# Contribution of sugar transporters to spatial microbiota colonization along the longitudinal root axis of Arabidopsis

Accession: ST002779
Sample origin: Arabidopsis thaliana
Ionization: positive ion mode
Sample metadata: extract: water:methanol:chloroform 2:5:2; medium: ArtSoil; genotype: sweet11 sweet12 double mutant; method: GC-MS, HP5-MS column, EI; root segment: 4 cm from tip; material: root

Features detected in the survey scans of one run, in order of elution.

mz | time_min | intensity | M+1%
230.0 | 16.10 | 1.8e3 | -
129.0 | 16.10 | 1.3e4 | -
271.1 | 16.10 | 9.2e3 | 25
219.1 | 16.10 | 6.8e3 | -
189.0 | 16.10 | 5.8e3 | -
305.1 | 16.10 | 5.3e3 | -
231.1 | 16.10 | 3.7e3 | -
221.0 | 16.10 | 3.6e3 | -
229.1 | 16.10 | 3.5e3 | -
249.0 | 16.10 | 3.5e3 | -
220.1 | 16.10 | 3.4e3 | -
332.1 | 16.10 | 2.1e3 | -
291.1 | 16.10 | 2.0e3 | -
169.0 | 16.10 | 9.8e3 | 14
191.0 | 16.10 | 9.0e3 | 24
243.1 | 16.10 | 8.1e3 | 24
145.0 | 16.10 | 1.8e3 | -
333.0 | 16.10 | 1.7e3 | -
155.0 | 16.11 | 1.8e3 | -
327.2 | 16.16 | 2.5e3 | 22
254.1 | 16.21 | 1.9e3 | -
203.1 | 16.22 | 3.5e3 | -
243.1 | 16.24 | 2.7e3 | -
157.0 | 16.24 | 2.0e3 | -
231.0 | 16.24 | 1.8e3 | -
129.0 | 16.24 | 1.3e4 | -
320.1 | 16.24 | 1.1e4 | -
103.0 | 16.24 | 1.1e4 | 11
321.1 | 16.24 | 5.5e3 | 35
456.2 | 16.24 | 4.8e3 | -
143.0 | 16.24 | 3.3e3 | -
134.0 | 16.24 | 3.1e3 | -
130.0 | 16.24 | 2.6e3 | -
190.0 | 16.24 | 2.4e3 | -
177.0 | 16.24 | 2.3e3 | -
230.0 | 16.24 | 2.2e3 | -
382.1 | 16.24 | 1.9e3 | -
133.0 | 16.24 | 1.4e4 | -
432.2 | 16.24 | 1.2e4 | -
367.1 | 16.24 | 1.0e4 | 41
433.2 | 16.24 | 1.0e4 | 46
291.1 | 16.24 | 8.0e3 | 32
393.2 | 16.24 | 6.3e3 | -
441.2 | 16.24 | 5.3e3 | 47
507.2 | 16.24 | 5.2e3 | 39
293.1 | 16.24 | 4.5e3 | -
189.0 | 16.24 | 3.4e3 | -
394.1 | 16.24 | 2.8e3 | -
85.0 | 16.24 | 2.7e3 | -
457.2 | 16.24 | 2.6e3 | 41
419.1 | 16.24 | 2.1e3 | -
304.1 | 16.24 | 2.0e3 | -
135.0 | 16.24 | 1.8e3 | -
206.0 | 16.25 | 3.1e3 | -
161.0 | 16.25 | 2.2e3 | -
215.0 | 16.25 | 1.7e3 | -
205.0 | 16.26 | 8.2e3 | -
369.1 | 16.26 | 5.6e3 | -
248.9 | 16.26 | 3.2e3 | 29
87.0 | 16.26 | 2.2e3 | -
491.0 | 16.26 | 2.0e3 | 34
322.9 | 16.26 | 2.0e3 | -
371.1 | 16.26 | 1.7e3 | 30
327.0 | 16.26 | 1.4e4 | 32
431.1 | 16.26 | 1.2e4 | -
325.0 | 16.26 | 9.8e3 | -
505.1 | 16.26 | 9.2e3 | 33
461.0 | 16.26 | 8.6e3 | 38
339.0 | 16.26 | 5.6e3 | 36
489.1 | 16.26 | 5.3e3 | 52
279.0 | 16.26 | 4.9e3 | -
475.0 | 16.26 | 4.6e3 | 45
145.0 | 16.26 | 4.6e3 | -
384.9 | 16.26 | 3.6e3 | 34
251.0 | 16.26 | 2.9e3 | -
370.1 | 16.26 | 2.8e3 | -
383.0 | 16.26 | 1.7e3 | -
413.0 | 16.26 | 1.7e3 | -
399.0 | 16.27 | 9.0e3 | 38
535.0 | 16.27 | 7.8e3 | 42
359.1 | 16.27 | 7.2e3 | 20
577.2 | 16.27 | 5.5e3 | 52
326.0 | 16.27 | 3.8e3 | -
459.0 | 16.27 | 3.7e3 | 43
463.0 | 16.27 | 2.9e3 | 37
533.0 | 16.27 | 2.8e3 | 46
519.0 | 16.27 | 2.5e3 | -
579.2 | 16.27 | 2.2e3 | 50
280.0 | 16.27 | 2.0e3 | -
252.9 | 16.27 | 1.8e3 | -
386.9 | 16.27 | 1.7e3 | 33
285.0 | 16.27 | 1.7e3 | -
549.1 | 16.27 | 1.7e3 | 51
232.1 | 16.27 | 9.5e3 | -
233.0 | 16.27 | 2.9e3 | 24
132.0 | 16.28 | 2.4e3 | -
131.0 | 16.28 | 1.1e4 | -
327.2 | 16.36 | 6.7e3 | 30
132.0 | 16.36 | 3.9e3 | -
129.0 | 16.36 | 3.5e3 | -
